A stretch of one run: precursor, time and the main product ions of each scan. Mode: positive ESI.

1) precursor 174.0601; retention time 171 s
dominant: 174.0603 | major: 130.0261 95.0033 | minor: 160.0671 144.0426 132.0421 131.0324 117.0161 93.0120 | trace: 172.0451 161.0468 160.0405 159.0610 159.0318 148.0387 147.0324 146.0590 146.0248 145.0417 134.0209 133.0148 128.0244 118.0236 115.0130 110.9896 103.0104 92.0027 80.0000

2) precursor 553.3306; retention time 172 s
dominant: 230.0903 229.1309 184.0780 | major: 343.1833 267.1276 | minor: 551.2305 550.2863 550.2141 440.2401 325.1736 309.1285 239.0803 212.0770 211.1186 199.1171 195.0533 185.0816 183.1194 183.0831 171.1172 136.0387 110.0275 86.0484 70.0134 | trace: 536.1882 292.0851 268.1295 230.1326

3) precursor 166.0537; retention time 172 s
dominant: 164.0751 148.0403 | major: 149.0469 146.0244 137.0339 133.0144 125.0314 124.0240 120.0416 107.0294 | minor: 166.0539 164.1117 164.0396 149.0697 147.0306 136.0382 134.0209 133.0372 124.9831 123.0278 122.0428 122.0214 121.0357 111.0120 109.0108 108.0009 97.0314 91.0074

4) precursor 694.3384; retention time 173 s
dominant: 159.0584 156.0431 | major: 694.3376 155.0588 110.0289 | minor: 676.3226 648.3260 539.2584 353.1690 342.1436 341.1585 325.1718 324.1300 240.0755 86.0491 | trace: 692.3492 691.3474 677.3290 649.3306 511.2616 354.1721 343.1451 325.1158 296.1334 272.1565 212.0766 160.0618 157.0458

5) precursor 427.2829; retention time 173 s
dominant: 183.1192 | major: 328.2086 267.1297 231.1465 211.1180 169.1018 | minor: 425.2469 425.1698 197.1006 184.1236 86.0487 70.0129 | trace: 427.2857 424.1951 329.2104 310.1963 229.1296 212.1215 204.0758 198.1026 195.0588 190.0584 141.1017 136.0366 126.0150 120.0408 98.0161 72.0288

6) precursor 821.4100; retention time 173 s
dominant: 821.4091 368.1445 | major: 369.1315 156.0431 155.0583 110.0287 | minor: 819.4034 818.4207 805.3798 804.3781 668.3085 667.3196 482.2238 481.2340 342.1447 341.1571 324.1294 240.0764 159.0582 | trace: 818.3645 818.3311 455.2267 454.2311 453.2407 370.1330 343.1448 296.1358 257.1011

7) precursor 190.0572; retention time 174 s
dominant: 190.0568 | major: 162.0583 148.0391 147.0325 146.0238 133.0148 108.0015 | minor: 188.0771 188.0423 174.0592 172.0441 164.0375 162.0223 160.0432 149.0484 145.0433 144.0436 134.0215 130.0264 122.0199 118.0244 95.0037 91.0076 | trace: 146.0585 136.0395 133.0382 131.0331 109.0092

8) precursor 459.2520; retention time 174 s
dominant: 360.1792 263.1186 | major: 457.1991 169.1022 | minor: 459.2479 456.1978 361.1823 264.1210 217.0601 197.1008 195.0606 190.0566 163.0063 126.0150 120.0403 98.0523 98.0165 86.0475 70.0128 | trace: 206.0535 204.0754 195.0847 186.0842 170.1064 155.0483 150.0559 143.0451 110.0282

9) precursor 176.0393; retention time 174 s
dominant: 174.0598 148.0397 134.0214 133.0139 130.0262 | major: 176.0393 160.0418 147.0315 146.0609 132.0067 117.0150 103.0100 | minor: 162.0205 161.0481 158.0257 146.0257 132.0389 131.0350 131.0115 126.9868 122.0193 120.0401 118.0238 108.0012 95.0030 93.0113 91.0069 80.9833

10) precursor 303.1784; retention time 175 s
dominant: 301.1386 211.1223 131.0472 | major: 285.1676 229.0992 192.0733 183.0869 169.0694 158.0833 157.0680 155.0515 146.0603 119.0451 105.0264 | minor: 258.0910 239.1553 231.1625 212.1250 197.1031 188.0414 163.0437 159.0847 158.9638 145.0649 143.0488 129.0312 116.0300 107.0427

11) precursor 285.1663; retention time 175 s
dominant: 283.1266 | major: 283.0914 268.1016 242.0968 239.1566 211.1224 197.1024 195.0641 183.0871 169.0677 159.0827 157.0678 155.0516 145.0650 140.1076 131.0469 105.0261 | minor: 240.0800 226.0607 212.0446 208.0744 162.0582 160.0423 150.0571 143.0500 126.0896 122.0205 119.0448

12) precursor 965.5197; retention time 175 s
dominant: 285.1669 | major: 303.1792 | minor: 286.1714 | trace: 963.4799 963.4180 962.4727 962.3986 962.3320 564.2644 557.2533 465.2341 447.2316 429.2198 304.1827 287.1755 267.1527 257.1694 257.1332 239.1561 229.0974 211.1188 191.0806 177.0218 163.0263 163.0084 145.0133 86.0493 84.9802

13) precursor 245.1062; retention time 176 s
dominant: 160.0420 154.0386 120.0409 | major: 245.1089 243.1280 243.0916 229.0485 228.0771 216.0734 202.0589 200.0787 200.0427 188.0403 186.0614 184.0475 174.0611 159.0347 158.0635 148.0392 146.0252 144.0456 134.0575 122.0195 108.0024 86.0483 | minor: 226.0621 217.1095 202.0966

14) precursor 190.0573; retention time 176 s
dominant: 190.0578 | major: 147.0324 146.0246 133.0148 108.0013 | minor: 188.0788 188.0419 177.0115 174.0835 172.0450 170.0298 162.0579 162.0208 160.0417 159.0592 158.0267 148.0403 147.0540 144.0446 143.0340 134.0213 133.0389 132.0417 130.0288 117.0163 116.0095 109.0080 95.0028

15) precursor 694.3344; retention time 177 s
dominant: 694.3370 159.0584 110.0288 | major: 156.0432 155.0584 | minor: 692.2894 691.3430 691.2716 677.3082 649.3151 353.1703 342.1426 341.1610 324.1286 240.0766 163.0063 160.0606 86.0488 | trace: 678.3073 676.3211 650.3124 565.2834 539.2601 403.1959 325.1737 307.1069 296.1340 136.0381

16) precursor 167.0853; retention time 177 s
dominant: 138.0414 137.0340 | major: 109.0335 | minor: 167.0859 152.0604 125.0306 124.0228 123.0151 95.0151 | trace: 151.0583 149.0705 148.0422 139.0455 133.0388 133.0147 122.0440 121.0354 120.0407 119.0167 111.0128 110.0413 108.9873 98.0028 97.0311 96.0217 92.0040 91.0085 83.0114

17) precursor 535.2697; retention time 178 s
dominant: 211.1437 136.0385 | major: 533.2304 532.2689 532.2144 193.1309 163.0062 135.0798 | minor: 427.2445 341.1385 258.0942 240.0758 214.0851 212.0751 195.0587 190.0636 184.1052 183.1194 177.0225 175.1180 156.0418 137.0227 129.0279 120.0403 110.0284 109.0581 98.0524 86.0491

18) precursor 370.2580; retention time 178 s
dominant: 98.0511 | major: 368.1744 368.1395 110.0188 | minor: 354.1200 353.1426 352.1459 352.1068 326.1267 324.1437 324.1044 310.0950 308.1115 242.0964 228.0785 214.0820 211.1560 181.1391 178.0576 177.0254 176.0403 174.0609 146.0246 144.9940 137.0220 121.0243 120.0400 96.0002

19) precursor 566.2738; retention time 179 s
dominant: 159.0584 156.0430 110.0290 | major: 566.2729 155.0588 | minor: 520.2633 342.1431 325.1155 | trace: 549.2623 548.2609 521.2654 411.1926 343.1459 341.1587 324.1305 307.1024 296.1333 279.1057 224.0941 197.1006 187.0575 170.0284 160.0616 157.0462 132.0428 130.0266 111.0316 86.0490

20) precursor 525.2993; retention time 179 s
dominant: 227.0900 110.0288 | major: 86.0486 | minor: 525.2983 523.2043 522.1772 228.0928 209.0776 158.0847 | trace: 522.2976 522.2154 436.2484 366.1229 340.1857 251.1284 234.0967 223.1303 214.0822 195.0597 186.0816 181.0778 172.1017 166.0280 163.0081 156.0430 138.0287 120.0409 111.0315

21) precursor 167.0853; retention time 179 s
dominant: 138.0418 137.0341 | major: 152.0602 109.0334 | minor: 167.0861 148.0408 133.0141 123.0173 | trace: 153.0625 151.0528 149.0675 147.0315 139.0459 139.0010 134.0203 125.0314 124.0231 122.0427 111.0152 110.0391 110.0173 109.0100 107.0158 105.0096 97.0293 95.0151 91.0071 80.0012

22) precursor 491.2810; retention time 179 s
dominant: 233.1055 136.0381 | major: 489.2209 488.1991 392.2089 329.1599 311.1484 295.1477 293.1361 261.1030 197.1009 169.1015 147.0091 | minor: 491.2834 488.3179 393.2117 330.1649 312.1520 299.1229 296.1529 257.1091 234.1077 233.1399 213.0652 195.0593 120.0401 110.0275 70.0127

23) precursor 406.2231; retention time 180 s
dominant: 406.2232 136.0378 | major: 404.2424 404.1636 209.1038 152.0723 150.0563 141.0300 120.0406 80.9842 | minor: 390.1289 263.1567 247.0855 229.1291 212.1386 204.0765 202.0603 195.0594 188.0428 180.0720 166.0903 163.0061 137.0228 125.0323 98.0523 95.9993 86.0488 70.0133

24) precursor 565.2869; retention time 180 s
dominant: 159.0585 156.0432 110.0289 | major: 565.2862 155.0585 | minor: 520.2620 342.1432 325.1140 324.1318 160.0616 | trace: 563.3489 563.2393 562.2956 562.2409 548.2606 521.2649 411.1936 341.1571 296.1344 279.1067 197.1007 195.0579 187.0574 181.1405 157.0462 132.0423 111.0317 86.0488

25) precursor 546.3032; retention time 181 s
dominant: 546.3040 | minor: 384.2436 366.2312 | trace: 544.2190 543.2418 385.2458 368.2377 367.2339 363.1955 314.1654 313.1644 295.1546 263.1195 253.1037 239.0831 226.0954 211.1191 196.0649 195.0590 192.0771 163.0068 161.0275 147.0791 147.0085 120.0407 110.0279 86.0484 84.0325

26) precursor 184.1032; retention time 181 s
dominant: 141.0210 | major: 159.0328 156.0453 115.0121 | minor: 182.0553 171.0580 169.0170 168.0359 160.0430 157.0475 155.0380 154.0303 153.0048 147.0373 143.0343 142.0310 138.0537 130.0260 126.0142 125.9987 124.0372 121.0629 117.0160 111.9987 105.0056 98.9824 94.0205 91.0067

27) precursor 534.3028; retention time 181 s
dominant: 534.3039 | minor: 532.2086 531.2576 531.2178 372.2432 354.2285 313.1673 163.0058 136.0389 98.0511 | trace: 373.2417 355.2308 295.1498 292.1441 284.0728 249.1059 247.1224 228.0786 225.0977 195.0589 178.0936 156.0431 154.0519 152.0715 147.0082 120.0412 110.0274 86.0483

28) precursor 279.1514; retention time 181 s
dominant: 150.0204 120.0405 86.0490 | major: 277.1473 268.1029 236.0841 232.1113 232.0742 217.0747 204.0750 189.0718 178.0565 176.0460 174.0605 164.0386 163.0898 163.0508 160.0414 149.0362 148.0398 146.0256 145.0428 144.0439 134.0209 | minor: 234.0968 189.0581 187.0565 149.0703

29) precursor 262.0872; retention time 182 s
dominant: 260.1052 164.0744 | major: 262.0892 260.1441 260.0727 244.0746 218.0899 216.0770 214.0624 204.0782 202.0590 200.0805 190.0565 188.0767 187.0607 176.0399 174.0595 173.0533 172.0442 160.0420 148.0390 147.0558 146.0249 136.0382 134.0224 122.0190 | minor: 201.0494 80.9851

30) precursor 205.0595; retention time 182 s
dominant: 205.0604 178.0564 | major: 163.0424 162.0344 145.0288 117.0287 115.0128 | minor: 190.0344 187.0528 179.0588 162.0581 161.0494 160.0413 159.0544 148.0391 147.0324 147.0103 146.0272 144.0222 141.0340 138.0179 133.0377 122.0206 116.0206 | trace: 161.0284 150.0576 134.0225 132.0065

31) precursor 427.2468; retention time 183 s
dominant: 197.1007 86.0488 | minor: 425.2303 425.1715 328.2094 313.1390 267.1295 225.1001 203.1116 198.1042 183.1201 | trace: 424.2042 424.1664 279.1533 233.1432 231.1459 211.1181 195.0599 169.1013 154.0885 140.1082 137.0229 120.0406 98.0517 87.0527 83.9966 80.9837 70.0132

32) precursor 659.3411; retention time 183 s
dominant: 344.1691 | major: 659.3447 227.0790 | minor: 657.3295 657.2765 656.3332 656.2792 491.2479 345.1721 316.1506 229.0945 199.0808 169.0653 141.0659 120.0402 | trace: 657.2017 413.2097 346.1730 326.1616 298.1376 253.1076 247.1067 245.1073 217.1093 163.0076 156.0424 86.0494 70.0132

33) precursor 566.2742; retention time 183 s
dominant: 159.0587 156.0428 110.0289 | major: 566.2723 155.0588 | minor: 564.3387 564.2519 564.1981 520.2631 342.1439 197.1011 | trace: 563.3267 563.2490 548.2607 521.2648 325.1164 324.1319 296.1322 279.1057 187.0574 181.1406 180.0737 163.0067 160.0616 132.0423 120.0410 111.0319 86.0489

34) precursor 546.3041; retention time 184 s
dominant: 546.3040 | major: 544.2335 | minor: 543.2350 384.2425 366.2310 195.0592 163.0058 120.0397 86.0480 80.9833 | trace: 526.1989 367.2331 336.1781 313.1618 309.1589 289.1076 285.1056 275.1177 226.0950 216.0775 211.1204 197.1008 177.0222 166.0557 147.0099 136.0389 110.0289 72.0287

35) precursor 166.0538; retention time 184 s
dominant: 148.0407 | major: 133.0145 109.0098 | minor: 166.0544 151.0286 124.0367 | trace: 152.0610 151.0511 149.0453 147.0331 140.0348 138.0436 137.0321 136.0370 134.0190 123.0278 122.0196 120.0404 110.0142 108.0022 107.0292 106.0225 105.0131 104.0058 94.0194 81.0091 80.0007 79.0044

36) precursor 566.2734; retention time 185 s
dominant: 159.0590 156.0431 110.0292 | major: 566.2717 | minor: 564.3356 564.2840 564.2253 563.2352 520.2640 342.1447 325.1152 197.1005 181.1410 157.0461 155.0586 | trace: 563.3201 548.2609 324.1335 296.1315 226.0941 225.1355 225.0986 198.0954 195.0583 192.0741 187.0595 160.0611 86.0485

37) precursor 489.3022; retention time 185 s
dominant: 489.3036 | major: 180.0722 152.0730 | minor: 487.2421 487.2028 209.1009 86.0490 | trace: 486.2164 390.2274 344.2224 299.1230 242.1259 233.1428 231.1270 227.1163 195.0580 189.0274 183.1204 181.0745 163.0077 153.0756 141.0313 136.0376 120.0407 110.0290 83.9958 80.9837 70.0135

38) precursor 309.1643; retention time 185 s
dominant: 295.1051 227.0696 95.9988 | major: 307.1830 307.1316 294.0965 242.0957 228.0763 226.0598 202.0593 179.0511 178.0929 178.0556 176.0397 174.0623 173.0531 151.0517 144.0438 137.0241 120.0406 | minor: 292.0809 266.1037 252.0810 224.0804 214.0608 190.0572 187.0711 149.0317

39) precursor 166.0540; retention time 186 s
dominant: 148.0409 | major: 166.0546 133.0141 | minor: 149.0452 124.0359 109.0093 | trace: 151.0290 149.0732 147.0318 140.0352 132.0073 123.0294 123.0077 122.0490 122.0192 121.0361 120.0399 118.0258 110.0174 107.0284 105.0136 104.0063 103.0107 95.9985 95.0041 94.0200 81.0062 80.0004

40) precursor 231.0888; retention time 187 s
dominant: 215.0561 | major: 231.0892 216.0632 121.0358 | minor: 199.0598 | trace: 229.0760 217.0660 214.0604 201.0388 200.0632 188.0760 188.0435 187.0585 186.0614 175.0329 174.0593 173.0488 172.0435 163.0046 162.0245 160.0430 159.0590 146.0262 144.0439 134.0219 122.0406 111.0134 108.0254

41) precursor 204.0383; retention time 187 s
dominant: 204.0388 158.0269 148.0404 118.0243 | major: 178.0561 176.0406 160.0424 159.0346 133.0146 | minor: 202.0602 176.0755 175.0310 161.0464 158.0610 147.0317 146.0241 145.0341 144.0443 144.0218 134.0212 132.0421 130.0273 119.0277 117.0239 116.0204 108.0025 103.0107 80.9843

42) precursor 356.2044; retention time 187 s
dominant: 354.1579 354.1216 86.0490 | major: 197.1013 | minor: 340.1417 340.1043 338.1270 338.0945 336.1113 312.1097 310.1232 282.0936 272.1042 266.0981 229.0708 226.0721 202.0601 188.0424 162.0581 160.0439 150.0567 136.0373 132.0648 129.0273 120.0412 95.9985 83.9955 80.9853

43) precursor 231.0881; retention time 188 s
dominant: 215.0561 | major: 231.0871 216.0629 121.0358 | minor: 199.0595 | trace: 229.0744 217.0661 214.0557 201.0310 190.0587 190.0339 189.0582 187.0584 186.0631 175.0383 174.0585 174.0345 172.0436 171.0494 162.0223 161.0487 160.0426 159.0577 150.0561 147.0107 146.0244 137.0231 108.0260

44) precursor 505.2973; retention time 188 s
dominant: 505.2986 | major: 180.0717 152.0726 | minor: 406.2244 | trace: 503.2372 503.1894 502.1980 410.2561 407.2272 360.2164 328.2095 293.1700 285.1735 240.1483 211.1188 209.1030 197.1033 183.1202 181.0750 155.0472 153.0764 141.0298 120.0407 95.9998 86.0488 83.0008 80.9848 70.0133

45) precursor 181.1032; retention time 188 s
dominant: 138.0421 | major: 139.0498 | minor: 181.1047 111.0499 109.0331 | trace: 179.0863 162.0571 141.0234 140.0518 137.0655 137.0349 136.0616 135.0546 133.0410 125.0319 124.0218 123.0179 121.0368 120.0434 112.0525 110.0403 108.0266 105.0265 96.0214 95.0148 94.0170 91.0079 70.0146

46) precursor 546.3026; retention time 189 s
dominant: 546.3037 | major: 384.2432 | minor: 544.2306 543.2430 366.2328 313.1640 177.0244 147.0090 136.0394 120.0397 110.0289 | trace: 386.2527 385.2454 368.2473 367.2303 269.1081 261.1413 231.0876 223.0923 207.0848 197.1008 195.0587 190.0609 188.0439 163.0064 142.0496 128.1034 86.0489

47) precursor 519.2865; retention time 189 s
dominant: 120.0405 | major: 276.1163 110.0289 | minor: 517.2093 516.2045 278.1307 261.1043 227.0898 180.0721 165.0695 163.0074 152.0734 121.0437 86.0484 | trace: 407.2196 389.1750 262.1068 242.1279 233.1434 214.1301 209.1010 197.1013 195.0603 156.0424 148.0382 136.0386 101.0270 83.9969

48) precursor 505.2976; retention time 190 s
dominant: 505.2986 | major: 180.0720 152.0726 | minor: 406.2252 209.1021 | trace: 503.2277 502.1867 407.2264 395.1808 360.2163 328.2076 293.1678 247.1224 231.1468 211.1172 195.0578 183.1198 181.1037 181.0742 155.0474 153.0755 141.0295 120.0405 95.9986 86.0486 83.0003 80.9851 70.0133

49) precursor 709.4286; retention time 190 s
dominant: 709.4296 211.1185 | major: 310.1966 269.1047 184.0781 183.1197 | minor: 707.3969 707.3441 707.2677 706.3531 578.3293 550.3336 499.2855 481.2710 368.1812 367.2232 343.1856 241.1073 212.1215 163.0071 | trace: 579.3293 479.2569 453.2765 400.2101 184.1234 110.0286 86.0480 70.0139

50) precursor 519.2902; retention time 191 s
dominant: 120.0405 | minor: 517.2055 516.2134 276.1156 261.1031 227.0899 197.1010 180.0722 165.0695 152.0726 110.0289 | trace: 408.2075 389.1710 279.1468 278.1296 277.1011 249.1025 242.1277 233.1415 209.1005 195.0576 163.0058 158.0851 136.0384 121.0439 101.0267 86.0489 83.9961

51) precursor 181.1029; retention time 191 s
dominant: 138.0420 137.0338 | major: 152.0591 139.0494 | minor: 181.1048 162.0604 151.0523 140.0333 133.0382 122.0217 121.0368 120.0406 111.0509 94.0195 | trace: 168.0338 166.0782 163.0626 153.0680 136.0618 135.0496 125.0318 122.0421 119.0317 115.0121 110.0214 109.0340 109.0096 91.0069

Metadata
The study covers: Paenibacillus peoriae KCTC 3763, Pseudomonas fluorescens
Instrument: impact HD
Run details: time: day 4; material: ground coffee culture extract; extract: 50% methanol in water
Data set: Paenibacillus and Pseudomonas | coffee culture | MS POS
